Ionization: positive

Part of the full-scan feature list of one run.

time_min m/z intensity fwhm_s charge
3.86 237.065 1.1e3 3 1
3.91 193.125 4.4e2 3 -
3.91 355.171 1.5e2 2 -
3.96 440.034 1.6e2 3 -
3.97 207.063 5.6e2 3 1
3.97 404.147 4.7e2 3 1
3.97 225.075 2.9e2 3 1
3.97 611.146 2.4e2 3 -
4.01 207.137 3.2e2 3 1
4.05 379.089 2.4e2 3 1
4.07 492.140 4.3e2 4 -
4.08 460.151 6.2e2 3 1
4.08 478.160 3.0e2 3 1
4.15 1343.309 1.9e3 4 1
4.25 595.147 3.0e3 3 1
4.25 433.103 4.4e2 3 1
4.33 236.179 6.0e2 2 -
4.33 235.553 2.1e2 3 -
4.45 399.114 5.1e2 3 1
4.45 237.068 5.0e2 3 1
4.45 160.076 3.6e2 5 1
4.45 130.065 1.7e2 3 -
4.55 207.137 2.7e2 3 1
4.55 225.149 1.7e2 2 -
4.60 579.153 2.9e3 4 1
4.60 433.101 1.4e3 4 1
4.63 252.085 1.6e2 2 -
4.64 206.081 2.1e2 4 -
4.70 460.112 7.3e2 4 1
4.79 441.126 1.5e2 4 -
4.87 735.063 6.9e2 4 1
4.87 1045.168 5.7e2 4 1
4.88 1075.128 1.1e3 4 1
4.88 1415.195 7.3e2 3 1
4.88 208.071 6.6e2 5 -
4.88 698.171 6.5e2 4 1
4.88 341.079 5.6e2 4 1
4.88 323.071 5.1e2 3 1
4.88 207.412 5.0e2 3 -
4.88 358.108 4.3e2 4 1
